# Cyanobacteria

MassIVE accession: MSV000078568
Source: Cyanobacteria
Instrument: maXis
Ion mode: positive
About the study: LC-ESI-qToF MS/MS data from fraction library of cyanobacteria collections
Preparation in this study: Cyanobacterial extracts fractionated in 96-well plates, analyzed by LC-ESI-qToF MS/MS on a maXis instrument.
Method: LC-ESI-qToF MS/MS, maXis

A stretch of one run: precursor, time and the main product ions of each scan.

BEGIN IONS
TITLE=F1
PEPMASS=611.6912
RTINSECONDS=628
115.040 47
137.082 41
197.083 40
226.961 78
254.091 46
283.265 43
358.235 49
359.207 43
365.141 52
404.920 51
429.300 45
510.678 45
518.242 43
540.255 43
542.394 51
543.423 43
564.502 48
576.389 51
579.244 41
592.514 61
593.486 53
595.505 51
595.549 44
607.878 49
608.953 58
609.359 41
609.450 69
609.495 100
END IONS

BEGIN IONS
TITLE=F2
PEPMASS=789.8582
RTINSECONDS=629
137.101 27
166.128 30
196.171 31
202.104 25
226.947 76
313.278 58
316.188 34
345.256 24
351.259 25
405.284 26
497.310 100
498.311 60
499.305 41
533.274 53
588.211 24
613.474 40
647.331 29
654.496 74
719.472 30
719.529 28
720.480 27
721.536 31
743.608 26
749.523 27
786.554 85
787.087 31
787.474 31
787.522 50
END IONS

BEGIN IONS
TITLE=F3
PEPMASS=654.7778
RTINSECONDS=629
107.086 57
125.057 69
142.156 65
181.064 60
182.895 79
189.073 57
227.116 52
283.269 57
301.197 95
319.227 53
323.192 65
341.205 58
362.932 58
396.131 60
396.820 58
397.231 56
472.393 62
513.281 66
518.922 100
528.270 64
551.268 55
552.272 52
554.300 71
566.280 53
624.455 57
651.427 77
651.490 83
652.433 80
END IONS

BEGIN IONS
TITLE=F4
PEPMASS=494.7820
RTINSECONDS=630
149.126 33
158.967 36
179.114 31
226.952 100
241.179 51
242.001 40
242.289 71
244.204 33
270.332 36
275.202 31
287.798 36
294.801 32
294.938 35
332.339 37
347.182 35
352.900 44
358.160 33
358.232 31
362.925 37
419.340 35
429.668 32
441.035 31
462.429 36
463.273 36
478.375 44
483.118 36
491.384 30
493.278 36
END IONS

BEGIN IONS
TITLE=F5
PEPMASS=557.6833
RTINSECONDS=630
146.092 30
169.078 26
185.094 32
190.120 25
221.074 27
248.166 24
253.109 29
257.139 23
257.190 29
262.246 36
263.253 28
284.916 25
288.930 28
302.189 30
322.874 33
374.968 28
520.444 30
538.462 100
539.465 49
540.478 30
544.533 30
553.883 26
554.876 35
555.059 25
555.366 66
555.410 25
555.439 30
555.842 25
END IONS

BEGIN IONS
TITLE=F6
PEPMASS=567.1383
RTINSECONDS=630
93.068 27
107.055 20
149.044 22
152.029 25
158.963 33
181.158 18
226.951 33
290.091 19
292.060 21
294.931 24
295.136 22
298.262 18
313.276 20
319.243 20
321.288 20
362.925 33
372.379 20
430.913 77
469.965 22
470.423 22
512.438 18
520.596 21
534.826 18
535.268 18
556.856 18
564.443 25
564.644 24
565.441 100
END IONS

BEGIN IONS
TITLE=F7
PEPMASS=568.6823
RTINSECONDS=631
111.118 30
140.090 27
146.153 34
147.121 32
158.961 100
222.911 24
226.950 85
227.958 32
240.169 27
283.216 24
287.218 29
289.130 24
316.269 26
362.923 73
425.767 29
430.910 51
431.917 29
499.913 26
529.373 29
532.840 29
537.268 25
547.472 29
553.532 27
565.387 37
565.451 91
566.406 39
566.455 36
566.521 43
END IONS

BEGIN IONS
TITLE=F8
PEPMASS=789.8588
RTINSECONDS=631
95.087 21
109.097 20
121.101 20
127.076 24
141.069 23
213.973 22
219.174 26
240.234 20
261.217 20
272.214 20
314.276 20
315.190 73
395.359 22
399.194 22
497.310 100
498.309 37
498.352 25
519.326 22
533.268 41
534.282 49
583.443 22
655.489 30
710.692 22
769.584 20
785.555 29
786.533 23
787.032 22
787.508 39
END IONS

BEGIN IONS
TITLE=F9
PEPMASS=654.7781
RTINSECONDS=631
171.115 41
219.212 33
235.096 35
236.147 41
283.268 37
339.110 38
355.154 35
357.190 35
368.347 35
388.222 34
400.121 37
404.256 39
460.220 34
469.202 40
491.420 42
522.310 34
566.284 35
568.418 35
569.426 37
585.425 41
591.449 38
611.417 34
612.461 34
620.412 48
623.974 35
625.511 35
651.494 44
652.507 100
END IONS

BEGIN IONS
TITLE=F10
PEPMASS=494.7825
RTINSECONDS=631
134.109 54
158.960 51
203.175 43
208.206 40
226.951 94
227.185 50
242.281 46
252.274 42
254.148 54
264.274 51
303.238 50
323.107 39
323.146 50
358.718 58
362.334 57
362.915 54
404.264 40
427.283 54
430.927 66
450.446 50
453.790 39
466.439 62
491.292 53
491.336 41
492.397 47
492.451 48
492.548 100
493.217 42
END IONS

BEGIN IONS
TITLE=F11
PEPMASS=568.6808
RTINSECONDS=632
105.067 17
127.072 18
155.109 24
158.971 22
219.082 19
222.112 21
226.952 100
242.153 18
280.233 17
282.318 18
294.940 32
325.180 18
345.256 20
362.922 90
430.912 44
441.373 22
467.550 20
475.260 21
481.261 21
529.377 18
533.905 19
559.479 19
565.103 18
565.383 24
565.434 50
565.835 24
566.471 44
566.620 23
END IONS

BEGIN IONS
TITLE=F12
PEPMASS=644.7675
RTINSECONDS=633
94.860 36
134.063 64
165.091 37
166.080 34
168.099 76
169.103 67
210.013 36
243.111 40
259.134 34
311.126 36
313.271 34
320.258 39
348.257 46
372.244 36
374.263 34
388.291 39
418.294 65
430.296 67
447.358 36
448.312 52
476.337 100
509.417 77
611.424 98
641.414 43
641.453 69
642.461 42
642.571 36
643.089 36
END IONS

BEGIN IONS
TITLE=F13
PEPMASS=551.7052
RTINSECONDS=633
95.083 15
172.124 18
207.176 14
212.152 14
217.166 15
226.247 14
231.191 16
252.160 14
263.124 16
280.259 17
280.869 17
298.169 15
298.351 18
299.163 16
315.130 17
330.766 14
401.950 14
430.352 19
435.251 16
470.206 16
470.370 15
504.464 15
506.290 17
507.275 21
511.271 14
521.284 23
549.286 100
549.797 16
END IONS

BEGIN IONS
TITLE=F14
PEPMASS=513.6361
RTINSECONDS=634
93.066 27
109.101 27
111.112 28
139.117 30
234.892 34
243.941 26
255.270 26
260.822 29
290.136 30
306.905 29
309.893 30
311.022 38
336.805 32
362.927 43
371.163 37
379.114 32
418.702 30
445.821 29
452.255 35
470.354 100
470.747 41
471.359 48
494.402 28
510.323 34
510.417 74
510.511 28
510.576 30
510.844 35
END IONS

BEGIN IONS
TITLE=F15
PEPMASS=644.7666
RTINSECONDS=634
158.964 39
168.101 48
182.048 44
201.999 42
226.949 100
274.253 39
287.195 43
292.219 39
309.280 50
319.227 42
320.223 37
320.250 58
362.275 43
406.844 37
416.315 37
418.347 41
420.305 44
430.295 45
448.308 47
476.335 85
544.348 37
563.781 38
611.422 65
611.501 43
611.936 39
614.921 36
618.988 45
642.430 42
END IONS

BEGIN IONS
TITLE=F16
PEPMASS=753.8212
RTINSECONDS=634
131.082 17
158.967 13
171.126 16
175.144 13
187.149 16
203.095 15
226.947 33
230.041 17
241.193 28
259.205 34
313.273 17
314.274 14
341.194 14
424.393 13
532.395 16
572.479 15
589.483 100
590.486 36
594.502 13
709.378 33
709.491 16
710.390 44
711.386 87
711.509 17
712.379 17
738.496 18
750.528 15
751.522 17
END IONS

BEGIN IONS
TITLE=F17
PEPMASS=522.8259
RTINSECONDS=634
131.961 41
161.135 56
165.092 47
184.890 41
223.211 37
226.951 43
270.283 37
270.315 100
287.120 46
320.862 57
330.278 61
333.207 65
363.278 58
388.838 47
414.271 47
439.154 41
459.947 55
467.820 57
483.289 47
495.372 38
505.431 44
506.528 46
518.828 53
519.397 39
519.812 38
520.335 35
520.474 41
520.556 47
END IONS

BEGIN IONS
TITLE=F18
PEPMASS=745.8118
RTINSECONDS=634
66.915 35
89.049 30
144.103 25
161.130 28
173.162 28
193.123 27
195.099 28
216.189 33
241.188 27
242.922 25
265.181 28
279.232 25
307.229 38
362.926 30
421.246 25
439.203 25
466.233 30
500.340 26
565.502 25
589.482 35
608.896 30
678.499 25
709.388 100
710.382 84
711.373 26
714.538 25
742.409 48
743.499 59
END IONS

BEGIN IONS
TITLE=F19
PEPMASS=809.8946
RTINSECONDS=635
201.033 16
267.119 12
268.852 12
301.091 16
313.279 16
371.167 21
373.113 28
401.140 19
415.156 15
425.220 13
497.308 40
569.330 30
570.342 16
583.346 14
598.369 14
639.377 65
640.373 56
641.372 33
651.408 17
693.450 13
721.452 55
722.454 51
723.451 12
745.484 13
746.484 19
791.532 21
792.533 30
807.526 100
END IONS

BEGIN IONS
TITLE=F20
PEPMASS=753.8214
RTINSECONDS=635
157.101 19
158.964 18
161.129 30
236.145 18
259.207 29
286.308 24
313.271 84
314.277 18
349.231 19
415.231 18
478.306 18
488.401 24
497.157 18
589.483 100
590.479 37
591.505 26
616.509 19
695.333 25
709.376 47
709.502 35
710.390 64
711.382 87
712.386 19
724.325 18
750.373 18
750.520 35
751.512 50
751.523 18
END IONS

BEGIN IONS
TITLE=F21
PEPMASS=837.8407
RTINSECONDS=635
117.056 12
136.121 11
146.121 12
161.140 11
173.081 11
183.118 10
199.161 9
226.948 23
287.106 10
302.275 9
304.233 11
362.922 20
431.939 11
449.306 14
519.289 21
566.886 13
702.866 11
766.501 11
766.550 15
769.486 100
770.485 65
771.497 22
772.497 15
791.478 10
833.539 18
835.526 16
835.570 15
835.625 13
END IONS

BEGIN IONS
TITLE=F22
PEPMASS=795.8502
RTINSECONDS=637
123.119 17
135.115 17
184.080 20
189.117 21
202.154 25
226.949 59
235.212 19
252.873 28
309.242 18
408.957 23
463.306 17
493.278 83
497.302 24
497.343 23
517.282 56
519.296 37
524.833 21
543.299 37
544.291 52
607.461 17
632.465 18
725.475 19
742.532 19
781.579 17
791.519 25
792.531 98
793.445 19
793.541 100
END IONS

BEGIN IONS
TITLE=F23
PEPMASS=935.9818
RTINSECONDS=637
189.171 17
226.948 16
238.144 14
255.192 14
275.162 15
371.235 15
422.753 16
503.298 15
515.247 15
519.313 18
547.750 16
555.236 15
563.245 15
591.491 14
645.497 15
659.360 100
660.366 38
661.357 20
679.334 44
680.337 19
708.272 21
723.531 14
769.481 29
773.545 28
774.552 15
796.510 17
850.410 18
914.337 18
END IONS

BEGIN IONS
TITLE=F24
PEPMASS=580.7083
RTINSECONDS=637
133.101 40
156.981 39
158.960 39
173.091 48
223.085 44
230.037 44
261.155 44
272.190 49
281.176 42
282.285 41
310.298 45
313.277 46
323.038 42
348.283 40
355.243 100
443.151 44
467.285 41
511.446 45
524.958 41
537.561 46
548.719 43
554.917 44
563.471 52
564.262 57
567.465 41
577.394 55
578.454 78
578.617 53
END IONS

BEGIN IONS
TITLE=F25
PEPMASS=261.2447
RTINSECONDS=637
105.032 51
166.023 55
166.958 53
188.977 48
189.982 71
190.974 51
219.100 56
235.923 76
250.050 91
259.037 56
259.113 100
259.151 39
259.279 44
END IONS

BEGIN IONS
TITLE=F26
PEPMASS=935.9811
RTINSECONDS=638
146.112 50
153.050 52
226.948 100
305.101 51
313.285 48
319.195 49
343.181 48
430.893 56
466.543 59
481.187 49
590.515 60
593.323 53
659.367 91
659.497 49
660.367 82
661.382 72
674.472 48
677.395 47
679.332 65
680.329 73
707.432 50
758.638 49
769.502 51
771.467 55
771.520 51
779.130 57
868.672 48
880.547 56
END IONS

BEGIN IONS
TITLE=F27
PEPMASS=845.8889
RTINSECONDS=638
127.079 11
131.085 20
184.883 10
185.131 21
221.226 11
226.948 13
251.093 10
260.892 13
267.207 11
313.169 12
340.933 12
359.258 14
409.099 11
421.217 11
521.391 10
541.297 11
543.164 14
543.295 100
543.438 12
544.292 48
545.301 13
545.335 17
569.530 11
586.280 11
628.477 11
778.419 10
818.489 11
843.495 16
END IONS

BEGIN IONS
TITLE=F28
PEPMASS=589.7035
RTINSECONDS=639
95.085 41
171.063 42
175.153 51
188.071 47
201.070 43
204.962 43
227.182 44
244.055 44
252.879 75
283.909 59
314.270 62
338.165 50
464.378 43
467.484 51
487.247 46
518.292 41
521.432 43
522.442 53
523.392 65
524.845 43
553.372 46
553.869 42
554.557 50
569.393 43
570.513 47
585.444 45
587.416 100
587.566 65
END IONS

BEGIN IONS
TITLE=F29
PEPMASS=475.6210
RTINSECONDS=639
112.078 65
166.128 71
184.880 71
192.059 67
200.956 100
249.063 78
263.882 65
265.874 95
320.867 65
343.221 69
358.313 78
407.147 73
407.312 73
412.364 65
473.187 84
473.343 89
473.486 53
474.036 67
END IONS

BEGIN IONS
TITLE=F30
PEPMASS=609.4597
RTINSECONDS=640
122.101 23
183.131 15
184.891 14
192.105 14
270.236 17
301.731 16
313.271 14
392.920 16
441.247 14
468.123 19
476.407 21
477.421 23
493.102 24
493.164 14
494.154 100
495.154 57
496.153 46
497.154 33
498.150 25
524.135 17
531.245 14
552.201 15
561.291 17
568.180 17
578.366 15
594.171 18
607.406 20
607.452 27
END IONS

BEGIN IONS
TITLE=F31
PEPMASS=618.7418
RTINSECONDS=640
102.053 55
132.038 55
175.126 70
188.116 61
193.152 79
215.112 63
217.195 66
281.142 60
337.227 56
339.163 56
360.165 76
364.257 84
390.286 56
392.278 55
408.310 55
416.187 55
420.310 57
451.336 66
461.239 56
467.220 76
475.423 59
476.334 100
477.808 59
563.317 60
615.425 65
615.460 93
616.461 55
616.497 81
END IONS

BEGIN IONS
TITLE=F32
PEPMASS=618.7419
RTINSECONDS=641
121.030 57
133.066 57
151.071 53
155.054 68
206.090 67
226.951 100
232.196 63
280.191 52
312.253 58
320.253 84
331.218 93
360.161 63
392.274 94
416.858 58
420.314 69
431.924 57
436.292 54
448.304 57
490.335 54
502.336 62
547.277 69
553.425 53
601.450 58
615.256 73
615.340 56
615.410 57
616.517 93
616.777 56
END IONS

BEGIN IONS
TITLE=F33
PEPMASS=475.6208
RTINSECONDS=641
119.081 58
135.112 49
136.074 75
175.144 69
226.943 62
228.225 49
258.073 55
281.890 76
294.888 77
297.329 53
340.853 62
376.326 73
391.232 76
411.373 56
413.329 53
441.275 59
473.199 100
473.350 100
473.480 49
END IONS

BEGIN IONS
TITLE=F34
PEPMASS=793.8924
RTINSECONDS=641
128.040 15
158.104 17
161.128 17
226.951 16
239.238 17
319.128 17
366.292 16
441.295 25
491.257 38
493.275 21
497.304 96
498.297 52
499.320 16
501.373 25
515.452 16
537.307 16
538.308 28
545.300 33
586.316 16
613.486 16
660.794 24
772.474 16
783.931 18
789.506 18
790.508 44
790.664 19
791.515 100
792.383 16
END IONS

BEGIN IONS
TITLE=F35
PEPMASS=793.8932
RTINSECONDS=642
215.100 19
240.245 18
301.189 18
309.247 18
313.270 22
335.247 25
343.379 18
364.931 18
388.856 21
441.303 21
491.266 19
492.253 22
493.270 29
497.310 100
498.306 59
514.375 19
524.820 27
537.300 47
538.297 24
545.302 27
577.467 28
613.492 30
658.495 18
789.514 20
789.589 26
790.505 21
791.526 36
792.284 18
END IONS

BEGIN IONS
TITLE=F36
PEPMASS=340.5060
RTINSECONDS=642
111.117 27
123.123 42
142.122 23
167.142 38
212.195 27
237.174 25
238.226 40
240.227 25
280.302 26
281.212 34
282.282 18
294.888 23
302.143 27
303.302 19
321.320 56
322.319 81
322.894 25
338.233 23
338.340 100
338.415 20
END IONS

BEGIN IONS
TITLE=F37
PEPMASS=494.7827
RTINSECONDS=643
158.962 26
160.173 24
216.916 21
217.168 20
226.950 58
235.165 24
242.282 27
261.785 23
270.243 62
270.313 25
271.247 52
298.278 20
339.203 25
360.327 20
362.928 44
402.842 20
417.235 22
453.438 23
453.786 20
455.109 21
466.136 22
487.328 19
491.398 31
492.394 100
492.540 44
492.596 28
END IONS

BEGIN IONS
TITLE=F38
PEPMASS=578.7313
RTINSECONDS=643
70.876 55
158.969 100
186.898 63
214.153 73
255.230 60
272.202 69
296.260 55
298.068 67
311.122 60
311.367 51
357.146 53
362.925 63
418.357 52
436.448 51
441.302 58
442.313 55
449.190 74
486.222 55
509.319 59
509.405 55
510.577 67
563.296 51
565.503 62
575.411 94
576.291 51
576.387 74
576.487 84
576.876 52
END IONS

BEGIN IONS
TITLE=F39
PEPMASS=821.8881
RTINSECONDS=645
203.183 53
221.155 33
226.955 65
261.117 43
281.099 38
290.284 31
333.199 33
403.231 32
414.169 36
430.922 40
441.299 35
443.252 37
450.297 38
485.245 32
517.271 50
519.284 34
551.361 33
565.298 50
567.428 33
569.322 40
629.390 40
657.357 35
659.445 35
685.466 35
818.526 61
819.499 67
819.523 58
819.543 100
END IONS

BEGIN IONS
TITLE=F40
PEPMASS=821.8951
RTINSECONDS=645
121.083 40
158.960 49
174.166 58
211.153 53
226.951 100
228.064 49
255.138 39
310.140 47
313.281 38
362.935 62
435.353 42
441.295 56
509.437 44
537.285 47
565.298 57
578.473 40
583.345 50
623.357 46
685.495 44
687.551 50
750.007 38
775.563 41
781.936 42
784.442 51
816.166 50
817.573 42
819.512 67
819.575 62
END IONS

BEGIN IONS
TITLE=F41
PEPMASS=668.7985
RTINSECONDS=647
122.094 56
191.172 54
209.131 56
221.110 62
226.951 100
262.175 64
263.124 59
270.980 56
291.190 53
313.281 53
335.174 53
340.135 85
364.924 59
377.089 53
393.264 58
423.346 55
430.923 56
449.364 54
485.688 59
498.904 65
512.414 59
579.262 94
580.312 76
599.332 72
599.440 56
599.956 53
639.521 59
666.422 72
END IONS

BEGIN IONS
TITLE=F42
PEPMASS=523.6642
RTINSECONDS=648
142.938 100
184.887 93
231.215 48
261.088 44
291.251 40
317.196 43
320.864 64
327.218 37
353.834 37
373.223 37
376.309 36
388.851 62
395.231 36
426.266 38
441.293 36
455.251 38
456.841 59
457.369 37
461.445 62
465.227 39
480.453 36
480.512 55
490.559 37
503.410 37
513.956 38
521.211 41
521.390 54
521.858 41
END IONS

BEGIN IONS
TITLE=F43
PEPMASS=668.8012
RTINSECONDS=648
115.107 56
118.975 69
158.959 58
163.143 72
197.113 55
211.199 55
213.086 55
226.951 82
242.162 71
283.265 55
345.207 65
349.134 72
374.270 55
411.244 62
430.920 88
453.139 60
499.924 55
521.322 58
544.193 66
594.519 65
599.878 66
634.890 55
650.490 100
665.971 59
666.466 97
666.536 58
666.566 58
667.116 58
END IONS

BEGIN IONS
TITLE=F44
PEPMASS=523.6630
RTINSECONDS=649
145.984 40
175.152 60
180.181 49
184.885 73
185.085 60
221.110 44
254.287 46
317.911 40
318.874 41
322.891 51
330.852 46
364.213 46
388.843 59
389.847 48
419.759 50
457.205 48
465.239 43
480.510 100
481.513 50
483.379 40
490.294 47
493.577 41
509.229 42
518.132 48
520.585 56
521.411 45
521.485 59
521.580 50
END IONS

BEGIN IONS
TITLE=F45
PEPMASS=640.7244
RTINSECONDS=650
120.086 59
158.963 52
213.147 50
214.147 50
218.096 46
251.156 85
262.249 57
278.263 57
294.281 50
355.231 54
357.131 47
362.950 48
493.396 56
513.274 50
539.433 50
544.889 54
561.140 46
570.454 100
571.452 55
583.296 50
585.533 54
619.518 48
623.403 46
626.942 59
633.010 52
636.941 47
637.514 87
638.490 58
END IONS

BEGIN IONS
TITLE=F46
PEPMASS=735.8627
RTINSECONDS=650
107.085 40
147.080 37
223.020 43
226.950 100
253.152 54
265.958 38
275.122 39
282.147 51
325.237 38
362.930 65
385.274 39
405.271 39
430.907 50
438.226 43
444.861 38
460.923 40
595.421 38
600.457 38
606.440 38
633.886 43
668.498 78
669.504 62
672.579 46
678.242 43
707.578 38
733.413 53
733.486 69
733.529 74
END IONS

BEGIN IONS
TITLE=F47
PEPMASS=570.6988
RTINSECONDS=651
84.960 43
109.067 42
113.130 30
144.978 34
162.050 38
174.103 40
185.115 33
217.104 32
226.952 100
229.204 31
272.254 38
300.975 39
415.185 33
437.156 38
442.339 31
443.344 35
452.694 32
501.362 43
519.297 32
550.477 31
556.460 32
560.919 34
567.453 51
568.290 43
568.433 34
568.471 49
568.983 31
570.706 48
END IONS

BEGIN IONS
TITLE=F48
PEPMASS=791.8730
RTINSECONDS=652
104.107 11
145.046 15
158.972 10
179.011 10
226.950 19
273.272 10
277.218 11
313.276 16
317.209 22
437.191 11
490.369 10
491.266 17
497.312 29
498.313 31
535.291 22
543.401 11
545.307 24
658.496 11
659.507 13
692.995 10
697.035 10
721.470 10
721.509 12
727.462 16
788.521 22
789.427 10
789.515 100
789.638 11
END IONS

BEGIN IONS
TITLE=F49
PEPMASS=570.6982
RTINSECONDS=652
133.102 51
145.103 53
165.122 53
168.068 59
173.134 48
199.145 54
226.944 77
247.249 53
265.953 44
296.968 54
301.261 57
331.147 53
360.246 43
377.759 56
387.290 46
441.338 56
442.319 46
457.339 64
458.945 48
479.216 47
495.460 47
502.377 100
502.496 53
540.867 44
566.913 53
568.368 70
568.401 51
568.459 51
END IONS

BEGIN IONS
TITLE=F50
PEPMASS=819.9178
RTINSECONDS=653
145.051 32
163.157 30
177.133 26
189.137 32
225.168 28
226.948 46
243.086 28
246.074 32
248.138 37
294.935 28
355.222 32
362.938 29
404.324 29
481.279 28
497.317 27
517.279 100
519.292 45
520.305 39
543.297 55
545.304 64
550.260 27
612.510 34
613.949 29
649.236 28
725.489 27
815.947 31
817.483 43
817.535 48
END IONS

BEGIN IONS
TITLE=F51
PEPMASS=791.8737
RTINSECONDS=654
155.182 19
160.976 20
163.113 18
179.794 17
195.205 17
221.226 18
226.952 24
228.958 17
233.083 15
242.919 17
252.872 20
273.183 16
317.207 47
357.227 19
491.254 19
497.308 74
498.310 23
516.880 19
535.291 23
543.480 17
592.808 25
658.502 35
660.800 17
727.484 23
727.548 26
776.777 16
789.508 100
789.659 18
END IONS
